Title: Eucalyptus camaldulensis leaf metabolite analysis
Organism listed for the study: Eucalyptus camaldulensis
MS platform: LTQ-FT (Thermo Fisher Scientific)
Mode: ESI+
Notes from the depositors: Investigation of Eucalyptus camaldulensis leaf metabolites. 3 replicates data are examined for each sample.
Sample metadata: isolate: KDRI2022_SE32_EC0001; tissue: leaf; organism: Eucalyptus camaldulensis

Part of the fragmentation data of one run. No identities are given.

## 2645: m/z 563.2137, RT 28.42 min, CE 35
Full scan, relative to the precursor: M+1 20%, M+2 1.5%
mz = [353.1508, 383.1924, 203.0424, 401.1056, 202.0670, 381.2054, 545.2224, 204.1433, 201.0705, 548.2029, 354.2162, 205.1580, 503.2731, 412.3925, 533.2687, 355.2360, 517.2709];
RelativeIntensity = [100, 29, 28, 17, 5, 5, 5, 5, 5, 3, 3, 2, 2, 1, 1, 1, 1];

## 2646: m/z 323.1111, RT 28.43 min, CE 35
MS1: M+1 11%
mz = [185.1192, 305.2518, 279.2455, 281.2346, 219.1690, 228.9791, 291.1404, 314.1969, 200.9609, 252.2880, 241.0036, 259.0339, 263.1059, 306.3618, 311.1498, 276.9344, 198.1261, 233.1939];
RelativeIntensity = [100, 58, 44, 39, 35, 33, 32, 24, 20, 19, 16, 14, 14, 13, 11, 11, 11, 9];

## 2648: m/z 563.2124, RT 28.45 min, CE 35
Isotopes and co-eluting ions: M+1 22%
mz = [353.1528, 203.0426, 383.2346, 401.1631, 204.1744, 381.2711, 202.0575, 545.3050, 201.1046, 205.1730, 548.3188, 354.2781, 503.2560, 385.1085, 544.6772, 412.8677, 355.0617, 552.2249];
RelativeIntensity = [100, 33, 30, 20, 6, 5, 4, 4, 4, 3, 3, 2, 2, 2, 2, 2, 1, 1];

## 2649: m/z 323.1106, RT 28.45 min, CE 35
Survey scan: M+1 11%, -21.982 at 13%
mz = [185.1166, 305.2587, 219.0419, 277.2868, 184.0961, 282.7466, 179.8625, 259.9933, 249.2630, 279.1745, 294.1746, 302.3300, 295.3088, 177.1368, 302.9844, 161.0803, 256.7262, 270.8367];
RelativeIntensity = [100, 79, 35, 24, 24, 22, 21, 20, 17, 14, 13, 12, 11, 10, 10, 10, 9, 9];

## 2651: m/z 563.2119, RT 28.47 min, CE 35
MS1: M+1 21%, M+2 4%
mz = [353.1664, 203.1597, 383.1284, 401.1877, 204.1382, 381.1669, 202.0889, 201.1497, 545.3434, 354.2440, 503.3190, 548.1951, 205.1779, 533.8768, 457.8622, 355.2473, 544.5971, 542.0879];
RelativeIntensity = [100, 29, 24, 16, 6, 5, 5, 4, 3, 3, 3, 3, 2, 2, 2, 1, 1, 1];

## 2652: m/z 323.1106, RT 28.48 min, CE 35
mz = [185.0836, 305.1776, 314.1334, 291.0829, 219.0812, 255.0161, 262.8821, 161.1010, 251.1190, 206.7962, 229.1500, 265.2322, 279.1980, 277.0457, 261.1838, 217.0206, 183.0718, 198.0434];
RelativeIntensity = [100, 75, 22, 21, 20, 17, 17, 17, 16, 10, 10, 9, 8, 7, 7, 7, 7, 7];

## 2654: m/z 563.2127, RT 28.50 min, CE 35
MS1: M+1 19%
mz = [353.1359, 203.1374, 383.1739, 401.1654, 381.1568, 204.0690, 545.2119, 201.0242, 202.0587, 503.3418, 548.2014, 354.2101, 517.1840, 205.1574, 355.2299, 544.1724, 385.1149, 481.8396];
RelativeIntensity = [100, 32, 28, 18, 6, 5, 5, 4, 4, 2, 2, 2, 2, 2, 2, 1, 1, 1];

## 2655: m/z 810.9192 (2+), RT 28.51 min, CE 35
mz = [736.5845, 679.8124, 680.4567, 788.1816, 1164.5256, 666.0875, 722.6661, 1165.5605, 1065.4629, 793.6014, 737.4573, 1221.5171, 727.7105, 801.7330, 994.4195, 1222.5833, 1066.4919, 792.7894];
RelativeIntensity = [100, 27, 24, 18, 15, 14, 14, 8, 7, 7, 6, 6, 5, 4, 4, 4, 3, 3];

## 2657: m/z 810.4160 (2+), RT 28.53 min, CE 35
mz = [736.3646, 737.0069, 679.7955, 680.4653, 788.1251, 1164.5212, 665.8839, 1165.5634, 1065.4823, 722.3836, 723.0446, 1221.5316, 793.3798, 666.4927, 1222.5448, 994.4478, 728.1162, 801.6752];
RelativeIntensity = [100, 73, 49, 43, 33, 26, 14, 14, 13, 13, 12, 10, 10, 10, 9, 6, 6, 5];

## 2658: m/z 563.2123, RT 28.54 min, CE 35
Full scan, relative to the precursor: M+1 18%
mz = [353.1766, 383.1490, 203.0914, 401.1490, 545.2559, 381.2261, 204.2069, 201.1338, 202.0618, 517.1561, 534.1118, 533.2493, 548.2409, 503.1994, 355.2455, 205.2029, 351.2317, 554.1168];
RelativeIntensity = [100, 28, 25, 16, 10, 6, 4, 4, 4, 3, 3, 3, 3, 2, 2, 2, 2, 2];

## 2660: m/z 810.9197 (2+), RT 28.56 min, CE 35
mz = [736.5939, 680.0773, 1164.5309, 666.0781, 722.6179, 787.8772, 1165.5599, 788.5176, 1065.4880, 1221.5443, 737.4497, 793.3948, 1222.5767, 1066.4969, 681.0051, 728.0200, 801.6729, 994.3958];
RelativeIntensity = [100, 48, 16, 13, 13, 11, 10, 8, 7, 7, 6, 5, 5, 4, 4, 4, 3, 3];

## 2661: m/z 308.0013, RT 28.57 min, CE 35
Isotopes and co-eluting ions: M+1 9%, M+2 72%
mz = [279.9758, 244.0385, 266.0246, 201.9994, 245.0568, 175.0580, 209.0754, 208.0597, 237.9835, 180.0396, 215.9369, 223.0801];
RelativeIntensity = [100, 86, 47, 27, 11, 9, 8, 8, 3, 3, 3, 3];

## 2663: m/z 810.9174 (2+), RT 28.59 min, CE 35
mz = [736.5807, 680.0420, 1164.5350, 722.6058, 787.8753, 1165.5651, 793.1558, 788.5225, 666.5535, 1221.5167, 665.8340, 1065.4854, 737.4667, 681.0225, 727.6839, 1222.5779, 801.6810, 994.4461];
RelativeIntensity = [100, 50, 17, 14, 10, 9, 9, 8, 8, 7, 7, 7, 5, 5, 4, 4, 4, 4];

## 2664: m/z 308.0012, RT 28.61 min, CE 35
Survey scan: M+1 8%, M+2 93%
mz = [280.0052, 244.0565, 265.9238, 201.9481, 245.0815, 209.2139, 175.0427, 208.1594, 238.0158, 180.1250, 216.0381, 223.0134, 179.1149];
RelativeIntensity = [100, 92, 48, 28, 12, 10, 9, 8, 3, 3, 2, 2, 1];

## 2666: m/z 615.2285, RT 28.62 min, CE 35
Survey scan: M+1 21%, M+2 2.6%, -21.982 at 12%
mz = [453.1797, 409.2960, 291.1292];
RelativeIntensity = [100, 5, 3];

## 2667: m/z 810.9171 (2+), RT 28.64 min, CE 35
mz = [736.3732, 737.0179, 679.8441, 680.4489, 1164.4980, 788.1149, 722.6403, 666.0459, 1165.5784, 1065.4739, 793.2253, 1221.5466, 727.7183, 994.5009, 1066.4690, 794.0629, 1222.5508, 801.6331];
RelativeIntensity = [100, 76, 49, 43, 33, 30, 25, 22, 17, 14, 13, 10, 8, 7, 7, 6, 6, 5];

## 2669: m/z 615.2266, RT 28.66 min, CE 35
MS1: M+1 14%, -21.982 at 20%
mz = [453.2324, 409.2849, 291.2487];
RelativeIntensity = [100, 5, 3];

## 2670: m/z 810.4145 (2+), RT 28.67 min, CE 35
mz = [736.3950, 737.0082, 679.8388, 680.5364, 788.0873, 1164.5082, 666.0489, 1165.5189, 793.5902, 722.4069, 1221.5481, 1065.4846, 723.1115, 1222.5648, 727.7182, 1066.4941, 792.7922, 994.3884];
RelativeIntensity = [100, 69, 54, 41, 26, 26, 24, 16, 13, 13, 12, 11, 10, 7, 6, 6, 6, 5];

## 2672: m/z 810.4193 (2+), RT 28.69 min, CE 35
mz = [736.3502, 737.0114, 679.8052, 680.4680, 1164.5120, 788.1347, 666.0635, 1165.5398, 793.1975, 722.3972, 1221.5544, 723.0421, 1065.4866, 727.7465, 1222.6533, 1066.4788, 994.4333, 801.5848];
RelativeIntensity = [100, 70, 44, 44, 29, 26, 20, 14, 13, 12, 11, 11, 10, 6, 6, 6, 6, 5];

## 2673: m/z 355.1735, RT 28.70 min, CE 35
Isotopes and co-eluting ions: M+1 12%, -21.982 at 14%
mz = [201.0875, 203.0679, 337.2830, 193.2034, 185.0805, 295.1991, 309.2255, 345.7940, 279.2157, 281.2581, 255.1887, 175.0661, 340.0262, 319.2328, 265.2222, 285.1357, 343.1194, 267.0701];
RelativeIntensity = [100, 87, 27, 18, 9, 5, 3, 2, 2, 2, 2, 1, 1, 1, 1, 1, 1, 1];

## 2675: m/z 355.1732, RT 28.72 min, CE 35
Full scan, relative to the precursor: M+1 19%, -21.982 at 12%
mz = [201.0441, 203.0120, 337.2816, 193.1722, 185.0996, 295.0850, 265.2349, 277.9618, 346.0979, 235.2649, 259.2293, 299.2327, 311.2350, 288.9901, 249.1103, 143.1218, 331.7528, 297.3244];
RelativeIntensity = [100, 95, 31, 15, 10, 9, 5, 3, 3, 3, 2, 2, 2, 2, 2, 2, 2, 2];

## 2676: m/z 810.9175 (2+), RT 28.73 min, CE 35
mz = [736.3156, 736.9720, 680.0079, 666.0605, 1164.5188, 787.8854, 722.4114, 723.0379, 1165.5483, 1221.5465, 793.6576, 788.5014, 1065.4907, 680.9052, 792.8578, 1222.5149, 1066.5074, 994.3943];
RelativeIntensity = [100, 93, 90, 32, 30, 20, 16, 16, 15, 15, 14, 14, 13, 9, 8, 7, 7, 7];

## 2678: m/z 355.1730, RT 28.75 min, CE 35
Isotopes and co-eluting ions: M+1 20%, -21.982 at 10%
mz = [203.1257, 201.0439, 337.1816, 193.1295, 185.0405, 295.2522, 289.1635, 346.3556, 235.1618, 163.0856, 283.2111, 319.0709, 309.1311, 310.9469, 177.2088, 259.0328, 143.0580, 299.2628];
RelativeIntensity = [100, 82, 49, 21, 11, 10, 6, 6, 5, 4, 3, 3, 2, 2, 2, 1, 1, 1];

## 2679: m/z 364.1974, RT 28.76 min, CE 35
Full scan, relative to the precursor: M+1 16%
mz = [328.9447, 310.9459, 328.2185, 346.9197, 346.2986, 167.1469, 185.0885, 321.2039, 327.3355, 293.1967, 202.2379, 271.2105, 273.9220, 149.1498, 355.0866, 283.2024, 203.1894, 320.3567];
RelativeIntensity = [100, 45, 18, 14, 12, 9, 3, 2, 2, 2, 2, 2, 2, 1, 1, 1, 1, 1];

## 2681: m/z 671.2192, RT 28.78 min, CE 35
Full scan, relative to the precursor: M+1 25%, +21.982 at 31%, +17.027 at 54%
mz = [489.2120, 509.2039, 653.2043, 474.1683, 355.1777, 401.1552, 339.1422, 205.0963, 475.2947, 639.1857, 483.0512, 609.2479, 641.1271, 654.0830, 623.2342, 553.2844, 519.0814, 646.1373];
RelativeIntensity = [100, 82, 80, 49, 48, 46, 42, 20, 17, 16, 14, 13, 11, 10, 9, 8, 8, 8];

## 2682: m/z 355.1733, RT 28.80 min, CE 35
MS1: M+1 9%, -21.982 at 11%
mz = [337.1327, 203.1426, 201.0734, 193.1972, 289.1368, 185.0762, 319.0833, 235.1516, 295.1527, 301.0812, 163.0085, 259.1718, 346.1631, 265.2621, 143.1404, 323.1501, 174.9852, 217.1618];
RelativeIntensity = [100, 79, 48, 19, 19, 15, 14, 10, 7, 6, 5, 4, 4, 2, 2, 2, 2, 2];

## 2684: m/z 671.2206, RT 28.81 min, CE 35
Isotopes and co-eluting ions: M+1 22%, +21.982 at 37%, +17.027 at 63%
mz = [489.2659, 653.1674, 474.2600, 401.2003, 509.3613, 355.2137, 339.2335, 482.8780, 475.3325, 205.1172, 623.1238, 627.3902, 427.2933, 625.3746, 429.1219, 491.3411, 460.1030, 471.2638];
RelativeIntensity = [100, 85, 57, 54, 35, 34, 23, 18, 14, 11, 10, 8, 8, 7, 6, 6, 6, 5];

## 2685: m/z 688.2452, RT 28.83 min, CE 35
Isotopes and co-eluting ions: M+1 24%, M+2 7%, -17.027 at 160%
mz = [641.2079, 205.1404, 492.2186, 526.2988, 429.2309, 670.4689, 415.2895, 493.3447, 671.4575, 490.0746, 279.0648, 599.3393, 505.1463, 427.2377, 567.2596, 485.3146, 643.1883, 265.1245];
RelativeIntensity = [100, 79, 70, 63, 55, 54, 34, 32, 31, 29, 23, 21, 19, 17, 17, 17, 15, 15];

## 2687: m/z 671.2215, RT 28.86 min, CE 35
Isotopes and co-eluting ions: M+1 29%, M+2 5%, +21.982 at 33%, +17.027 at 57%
mz = [489.2096, 653.2142, 401.1887, 474.2609, 509.2130, 205.1231, 339.2791, 627.4587, 482.9551, 355.2301, 475.2440, 625.2013, 500.5544, 641.2406, 431.3611, 473.4142, 623.2576, 591.2053];
RelativeIntensity = [100, 66, 42, 41, 15, 14, 11, 11, 9, 9, 9, 8, 8, 7, 6, 6, 6, 5];

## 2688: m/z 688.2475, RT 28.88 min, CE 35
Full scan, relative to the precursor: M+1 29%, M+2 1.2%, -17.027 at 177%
mz = [526.2877, 415.2644, 493.3015, 492.0722, 205.1107, 429.2975, 671.3547, 641.2222, 659.3821, 279.1896, 525.2680, 670.5002, 518.1689, 445.0895, 626.4868, 606.7097, 482.5018, 508.2263];
RelativeIntensity = [100, 34, 33, 31, 28, 28, 25, 23, 18, 15, 14, 14, 13, 12, 11, 11, 11, 10];

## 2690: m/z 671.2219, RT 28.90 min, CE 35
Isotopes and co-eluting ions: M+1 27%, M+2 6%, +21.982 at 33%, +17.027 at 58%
mz = [489.2194, 474.1970, 653.2040, 401.2401, 509.2832, 475.2262, 205.1155, 623.2977, 625.2094, 482.9902, 627.7166, 339.1770, 609.4637, 425.4967, 501.3657, 490.2899, 641.3088, 355.1229];
RelativeIntensity = [100, 67, 62, 59, 27, 18, 17, 13, 12, 9, 8, 8, 7, 7, 6, 6, 6, 6];

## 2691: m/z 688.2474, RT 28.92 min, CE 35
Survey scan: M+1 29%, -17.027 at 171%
mz = [526.2121, 527.3383, 525.2412, 669.8619, 415.3762, 205.1728, 670.5482, 641.2722, 429.1628, 494.2228, 644.3801, 659.3804, 679.2665, 656.0997, 492.1355, 493.2655, 538.2658, 490.1752];
RelativeIntensity = [100, 49, 41, 30, 28, 26, 26, 18, 13, 13, 13, 13, 12, 12, 11, 11, 10, 9];

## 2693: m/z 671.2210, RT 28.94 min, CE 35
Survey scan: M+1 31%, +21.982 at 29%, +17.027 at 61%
mz = [489.1790, 401.2028, 474.0876, 653.1078, 475.2510, 623.1725, 355.2015, 509.2814, 656.2227, 205.1276, 431.2541, 583.3511, 609.3604, 640.8548, 538.9588, 657.4942, 447.1415, 466.3528];
RelativeIntensity = [100, 61, 54, 52, 20, 12, 11, 11, 11, 10, 8, 8, 8, 7, 7, 6, 5, 5];

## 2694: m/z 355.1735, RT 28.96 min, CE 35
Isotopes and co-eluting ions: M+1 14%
mz = [203.0625, 337.1383, 201.0871, 193.2022, 235.1523, 185.1135, 289.1664, 319.1766, 295.0622, 147.0970, 259.1480, 301.1111, 163.0767, 346.4196];
RelativeIntensity = [100, 32, 22, 6, 5, 5, 5, 4, 3, 3, 3, 2, 1, 1];

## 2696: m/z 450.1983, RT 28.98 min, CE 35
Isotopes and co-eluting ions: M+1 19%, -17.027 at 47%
mz = [396.9996, 185.0008, 415.0684, 433.0033, 167.0953, 149.1500, 379.1357, 414.4211, 432.3109, 231.1001, 250.9625, 361.0732, 275.0438, 249.0608, 209.1409, 290.9026, 293.1699, 378.3184];
RelativeIntensity = [100, 76, 67, 40, 36, 25, 12, 11, 9, 7, 6, 5, 5, 4, 2, 2, 2, 2];

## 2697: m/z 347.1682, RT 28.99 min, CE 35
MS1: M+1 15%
mz = [185.0961, 171.1369, 215.0981, 329.2190, 213.1592, 311.0003, 187.0949, 158.9616, 197.0387, 232.9850, 227.2854];
RelativeIntensity = [100, 7, 6, 5, 3, 2, 2, 2, 2, 2, 2];

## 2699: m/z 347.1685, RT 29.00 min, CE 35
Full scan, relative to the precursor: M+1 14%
mz = [185.1804, 215.2147, 171.0850, 329.1099, 311.2347, 232.9951, 213.1703, 197.1034, 187.1883, 227.1742, 338.2768];
RelativeIntensity = [100, 4, 4, 4, 3, 3, 2, 2, 2, 1, 1];

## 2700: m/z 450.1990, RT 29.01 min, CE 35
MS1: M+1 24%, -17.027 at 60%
mz = [414.9579, 397.1502, 185.0274, 432.7560, 167.0947, 149.1801, 379.1458, 414.2987, 275.0475, 231.0521, 248.9366, 251.1153, 293.1535, 335.1988, 403.9952, 353.0736, 290.9819, 209.1330];
RelativeIntensity = [100, 99, 98, 65, 51, 31, 17, 13, 7, 6, 5, 4, 3, 3, 2, 2, 2, 2];

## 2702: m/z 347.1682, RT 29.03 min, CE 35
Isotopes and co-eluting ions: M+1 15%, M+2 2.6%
mz = [185.1087, 215.0915, 311.1490];
RelativeIntensity = [100, 1, 1];

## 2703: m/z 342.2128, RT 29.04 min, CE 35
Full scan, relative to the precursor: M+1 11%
mz = [163.0578, 324.6840, 107.1274, 274.0746, 261.1940, 333.1565, 323.7139];
RelativeIntensity = [100, 17, 4, 3, 2, 2, 1];

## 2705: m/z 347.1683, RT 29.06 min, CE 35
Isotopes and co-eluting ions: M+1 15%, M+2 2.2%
mz = [185.1103, 171.1866, 329.3116, 227.1384, 317.0650];
RelativeIntensity = [100, 2, 2, 1, 1];

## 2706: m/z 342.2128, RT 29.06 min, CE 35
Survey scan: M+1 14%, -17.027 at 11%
mz = [163.1101, 324.7133, 323.9198, 107.1145, 182.1661, 274.0577, 261.1382];
RelativeIntensity = [100, 15, 4, 4, 3, 1, 1];

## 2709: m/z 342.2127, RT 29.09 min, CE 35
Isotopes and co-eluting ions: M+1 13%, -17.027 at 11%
mz = [163.0914, 324.6589, 107.1474, 182.0854, 323.9386, 261.1737, 323.2449];
RelativeIntensity = [100, 16, 4, 2, 2, 1, 1];

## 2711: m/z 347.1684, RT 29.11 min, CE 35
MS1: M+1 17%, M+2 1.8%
mz = [185.1860, 329.0298, 317.1912, 311.1945, 338.2349];
RelativeIntensity = [100, 3, 1, 1, 1];

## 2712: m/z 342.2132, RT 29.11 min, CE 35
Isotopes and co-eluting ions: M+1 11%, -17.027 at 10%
mz = [163.0955, 107.1270, 182.1265, 323.6595, 261.0304, 274.0705];
RelativeIntensity = [100, 4, 3, 2, 2, 1];

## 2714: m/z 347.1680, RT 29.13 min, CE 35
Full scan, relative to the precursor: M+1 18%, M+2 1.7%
mz = [185.1133, 329.1360, 301.1920, 317.1977, 227.0531, 186.1923, 299.2310, 245.2850];
RelativeIntensity = [100, 4, 3, 2, 2, 1, 1, 1];

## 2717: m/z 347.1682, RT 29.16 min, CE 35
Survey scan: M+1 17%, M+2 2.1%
mz = [185.2019, 329.1746, 317.1302, 186.2074, 301.2302, 311.1576, 267.1139, 233.1997, 227.2241];
RelativeIntensity = [100, 5, 3, 2, 1, 1, 1, 1, 1];

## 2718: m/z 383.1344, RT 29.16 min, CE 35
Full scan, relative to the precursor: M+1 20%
mz = [365.1536, 317.1103, 347.1339, 263.1624, 287.1656, 329.1890, 245.1811, 233.1732];
RelativeIntensity = [100, 32, 30, 19, 8, 8, 3, 2];

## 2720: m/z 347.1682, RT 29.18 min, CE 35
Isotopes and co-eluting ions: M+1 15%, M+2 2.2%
mz = [185.1362, 316.9871, 329.1717, 267.1931, 266.0732, 301.1790, 257.1015, 245.1258, 233.2479, 225.0580, 227.1288];
RelativeIntensity = [100, 6, 5, 2, 2, 1, 1, 1, 1, 1, 1];

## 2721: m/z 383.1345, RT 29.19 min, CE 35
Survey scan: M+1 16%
mz = [365.1488, 317.1388, 347.1354, 263.1352, 287.1324, 329.1321, 245.1016, 233.1292];
RelativeIntensity = [100, 31, 30, 18, 8, 8, 3, 2];

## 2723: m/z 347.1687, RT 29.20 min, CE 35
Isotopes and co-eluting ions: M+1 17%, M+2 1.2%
mz = [185.1142, 329.1756, 317.1403, 301.2013, 233.2134, 273.2293];
RelativeIntensity = [100, 6, 5, 4, 3, 1];

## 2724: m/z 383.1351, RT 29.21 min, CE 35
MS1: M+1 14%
mz = [365.1613, 317.1840, 347.1443, 263.1408, 329.1439, 287.1364, 245.1685, 233.1643, 293.2205];
RelativeIntensity = [100, 31, 29, 17, 8, 8, 4, 2, 1];

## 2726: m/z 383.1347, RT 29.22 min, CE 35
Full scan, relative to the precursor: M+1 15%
mz = [365.1622, 317.1501, 347.1356, 263.1235, 287.1115, 329.1427, 245.1318, 233.1841];
RelativeIntensity = [100, 30, 29, 17, 8, 7, 3, 2];

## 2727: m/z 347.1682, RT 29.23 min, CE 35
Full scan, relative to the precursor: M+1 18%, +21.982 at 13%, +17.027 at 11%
mz = [185.1865, 329.1305, 317.1913, 311.1990, 301.2415, 267.0903, 245.0791, 233.1453];
RelativeIntensity = [100, 7, 5, 3, 2, 1, 1, 1];

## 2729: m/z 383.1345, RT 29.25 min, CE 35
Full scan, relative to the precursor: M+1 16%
mz = [365.1386, 317.1171, 347.1721, 263.0988, 329.1198, 287.1062, 245.1896, 233.1350];
RelativeIntensity = [100, 31, 29, 18, 8, 8, 3, 2];

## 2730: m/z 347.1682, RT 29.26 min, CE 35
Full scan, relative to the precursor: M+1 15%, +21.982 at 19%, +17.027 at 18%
mz = [185.0910, 329.1962, 311.1858, 317.2253, 301.1388, 233.1937, 186.2026, 264.1001, 279.1055, 136.9671, 266.1121];
RelativeIntensity = [100, 9, 5, 4, 4, 3, 2, 2, 1, 1, 1];

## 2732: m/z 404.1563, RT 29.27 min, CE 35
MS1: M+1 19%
mz = [369.0755, 211.0186, 193.0981, 351.2009];
RelativeIntensity = [100, 15, 8, 4];

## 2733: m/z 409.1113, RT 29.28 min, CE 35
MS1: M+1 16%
mz = [233.0792, 391.1179, 275.1220, 363.1434, 333.1670, 373.1431, 329.1660, 305.1945, 347.1881, 199.1640, 163.0695, 299.0652, 365.2179];
RelativeIntensity = [100, 23, 22, 12, 8, 6, 4, 4, 3, 2, 2, 2, 1];

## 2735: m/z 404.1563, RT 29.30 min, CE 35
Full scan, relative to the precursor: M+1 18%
mz = [369.1689, 211.0593, 193.0898, 351.1232];
RelativeIntensity = [100, 15, 8, 3];

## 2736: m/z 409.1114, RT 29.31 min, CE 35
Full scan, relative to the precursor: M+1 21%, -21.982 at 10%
mz = [233.0643, 391.1082, 275.1669, 363.0785, 329.2165, 373.2498, 333.1492, 305.1170, 347.1656, 199.0295, 163.0404, 299.1713, 365.2603, 287.2199];
RelativeIntensity = [100, 24, 21, 9, 7, 6, 6, 4, 3, 3, 2, 2, 2, 1];

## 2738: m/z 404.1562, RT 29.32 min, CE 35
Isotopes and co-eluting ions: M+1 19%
mz = [369.0697, 211.0909, 193.1674, 351.1235];
RelativeIntensity = [100, 16, 8, 5];

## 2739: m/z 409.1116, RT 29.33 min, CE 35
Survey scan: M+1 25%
mz = [233.0770, 391.0912, 275.1855, 363.1415, 329.1248, 333.1649, 373.1666, 305.1761, 198.9862, 347.2332, 163.0869, 365.2226, 287.1340, 299.1442];
RelativeIntensity = [100, 22, 20, 8, 8, 7, 6, 5, 3, 3, 1, 1, 1, 1];

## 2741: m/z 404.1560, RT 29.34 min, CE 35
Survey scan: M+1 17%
mz = [369.0688, 211.0252, 193.1759, 351.1237];
RelativeIntensity = [100, 15, 8, 4];

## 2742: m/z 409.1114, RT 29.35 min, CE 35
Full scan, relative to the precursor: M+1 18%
mz = [233.0930, 391.1919, 275.1537, 363.1908, 373.1565, 329.1269, 333.1229, 305.1137, 199.1042, 347.2339, 163.0051, 299.1848, 303.0828];
RelativeIntensity = [100, 22, 20, 8, 6, 6, 6, 4, 3, 2, 2, 1, 1];

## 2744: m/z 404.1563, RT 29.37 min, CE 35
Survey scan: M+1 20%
mz = [369.1021, 210.9892, 193.2088, 351.0611];
RelativeIntensity = [100, 15, 7, 4];

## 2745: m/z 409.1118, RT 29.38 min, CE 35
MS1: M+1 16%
mz = [233.0604, 391.1093, 275.1147, 363.1174, 329.0955, 333.1153, 373.0498, 305.1309, 199.0058, 347.1915, 163.0478, 299.1987, 273.1047, 371.2734, 303.2249];
RelativeIntensity = [100, 22, 21, 10, 7, 7, 6, 4, 3, 2, 2, 2, 1, 1, 1];

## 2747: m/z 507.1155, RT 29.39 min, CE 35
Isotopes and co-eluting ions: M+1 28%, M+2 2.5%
mz = [235.0965, 337.1356, 489.1175, 259.1575, 355.1920, 217.1606, 319.1689, 283.0699, 301.1852, 471.1808, 206.0571, 193.1440, 255.1806, 205.1425, 453.1324, 289.1856, 153.0518];
RelativeIntensity = [100, 95, 29, 12, 11, 9, 8, 7, 5, 4, 3, 3, 2, 1, 1, 1, 1];

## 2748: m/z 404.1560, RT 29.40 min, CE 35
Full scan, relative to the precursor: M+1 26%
mz = [369.0852, 211.0519, 193.0735, 351.1526, 386.2673];
RelativeIntensity = [100, 18, 7, 4, 1];

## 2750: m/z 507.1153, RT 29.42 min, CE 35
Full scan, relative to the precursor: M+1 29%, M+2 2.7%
mz = [235.1217, 337.0924, 489.0629, 355.1151, 259.1002, 217.0833, 319.1931, 283.1731, 301.1424, 471.1171, 206.0853, 193.0933, 289.1312, 255.0777, 153.0542];
RelativeIntensity = [100, 97, 27, 13, 12, 10, 8, 7, 5, 4, 3, 2, 2, 1, 1];

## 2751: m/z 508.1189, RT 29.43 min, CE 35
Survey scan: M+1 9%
mz = [338.1447, 236.1360, 235.1276, 337.1507, 490.1088, 356.1024, 260.0821, 217.0782, 218.0535, 284.0931, 320.0952, 259.0948, 472.0706, 355.2173, 302.1064, 283.2056, 207.1553, 319.1044];
RelativeIntensity = [100, 77, 74, 43, 42, 12, 9, 7, 7, 7, 7, 6, 6, 6, 5, 4, 4, 3];

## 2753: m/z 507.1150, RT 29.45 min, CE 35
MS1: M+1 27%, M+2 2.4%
mz = [235.0984, 337.2018, 489.0885, 259.0942, 355.1915, 217.0501, 319.0872, 283.0923, 301.0929, 471.1157, 206.1833, 193.0175, 289.1568, 453.0502];
RelativeIntensity = [100, 94, 25, 12, 11, 10, 7, 7, 5, 4, 3, 2, 2, 1];

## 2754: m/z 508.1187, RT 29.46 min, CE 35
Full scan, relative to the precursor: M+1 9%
mz = [338.1262, 236.0812, 235.0779, 490.0733, 337.1098, 356.1912, 260.1006, 217.1339, 284.1603, 218.1295, 472.0613, 259.0972, 320.1326, 302.1141, 355.1000, 206.1018, 301.1202, 319.1153];
RelativeIntensity = [100, 74, 71, 43, 43, 14, 10, 7, 7, 6, 6, 6, 6, 6, 5, 4, 4, 3];

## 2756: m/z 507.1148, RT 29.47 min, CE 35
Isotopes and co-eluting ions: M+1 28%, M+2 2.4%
mz = [235.0986, 337.1145, 489.1030, 355.2101, 259.1858, 217.0559, 283.1568, 319.1310, 301.0883, 471.0921, 206.0616, 193.0338, 289.1193, 255.0775, 453.0388];
RelativeIntensity = [100, 98, 28, 12, 11, 10, 8, 7, 5, 4, 4, 2, 2, 1, 1];

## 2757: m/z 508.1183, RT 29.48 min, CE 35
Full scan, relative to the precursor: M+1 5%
mz = [338.1227, 236.1797, 235.0850, 337.1575, 490.0746, 356.2202, 260.1751, 259.0790, 284.1639, 320.2117, 217.0502, 218.0801, 315.0825, 472.1068, 302.0956, 355.2129, 319.0655, 283.0474];
RelativeIntensity = [100, 76, 76, 50, 44, 13, 10, 8, 8, 8, 8, 8, 7, 7, 7, 6, 5, 4];
